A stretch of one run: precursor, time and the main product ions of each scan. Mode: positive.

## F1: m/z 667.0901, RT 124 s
Ion m/z	Int.
623.0555	252
622.0283	1000
621.9286	154
557.5051	106
514.9191	69
512.8414	69
499.2838	80
471.9349	64
434.3766	101
429.0844	72
414.9561	74
373.9657	72
359.8663	98
324.9892	64
287.9526	90
268.9905	74
213.1276	64
89.0680	64

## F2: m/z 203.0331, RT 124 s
Ion m/z	Int.
194.9859	104
181.0215	104
180.9640	153
180.0176	1000
179.0107	134
176.0156	193
174.0978	124
169.0860	114
163.0545	99
163.0098	139
162.0060	530
160.9660	144
152.0260	238
147.8792	119
144.9924	109
143.9917	144
139.0070	134
134.1405	109

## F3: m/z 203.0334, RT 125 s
Ion m/z	Int.
194.9889	99
189.9955	91
180.0169	1000
164.0216	87
164.0029	123
162.7986	87
162.0032	353
160.9730	83
157.9857	79
147.9790	79
145.9946	87
143.9977	389
143.9645	123
143.0820	95
134.0116	83
98.9854	111
88.0743	91
84.9579	159

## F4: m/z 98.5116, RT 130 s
Ion m/z	Int.
97.0073	245
96.0063	559
88.0226	128
87.0046	1000
86.9862	255
77.9976	324

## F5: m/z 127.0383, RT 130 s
Ion m/z	Int.
127.0367	1000
124.0381	53
120.9774	47
113.0374	42
109.0272	133
105.1442	59
105.0260	55
104.9086	40
99.0568	46
99.0360	49
97.9895	49
85.0354	32
84.9583	159
84.0534	49

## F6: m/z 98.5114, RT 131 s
Ion m/z	Int.
96.0079	1000
88.0158	236
87.0073	561
81.1139	101

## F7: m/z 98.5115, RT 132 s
Ion m/z	Int.
96.0077	981
88.0215	504
87.0045	1000

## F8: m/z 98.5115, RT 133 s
Ion m/z	Int.
96.0299	116
96.0089	660
95.9553	211
95.0116	211
93.0276	218
90.9437	109
88.0230	177
88.0053	163
87.0042	1000

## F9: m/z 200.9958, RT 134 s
Ion m/z	Int.
182.9982	158
182.0776	103
180.0181	134
178.9606	107
177.9779	1000
176.9813	146
175.9554	103
169.0297	123
159.9671	229
144.0062	138
141.9707	95
134.9890	107
133.9852	182
131.9715	174
128.9547	142
127.0745	107
115.9782	186
84.9604	174

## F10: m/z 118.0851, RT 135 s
Ion m/z	Int.
118.0847	1000
107.0302	53
106.0334	134
95.0317	69
89.0815	59

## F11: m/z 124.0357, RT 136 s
Ion m/z	Int.
124.0372	1000
114.9591	100
113.9622	133
113.0180	128
111.0217	61
107.0677	100
105.9764	100
104.0082	172
102.0194	183
90.9539	144

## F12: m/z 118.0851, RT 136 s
Ion m/z	Int.
118.0841	1000
112.9792	56
108.0160	70
105.0252	52
102.0504	45
100.0229	45
80.9915	43
76.0375	85
75.0551	83

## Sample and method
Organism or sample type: Homo sapiens
MS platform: maXis
Run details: a blank or control run
Study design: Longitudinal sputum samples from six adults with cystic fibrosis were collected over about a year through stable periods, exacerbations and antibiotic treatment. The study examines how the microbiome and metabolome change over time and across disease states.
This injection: material: sputum; clinical group: cystic fibrosis; method: Bruker maXis Impact II, C18 reversed-phase LC-MS/MS; extract: ethyl acetate and methanol
Study: Longitudinal CF Sputum Samples
Repository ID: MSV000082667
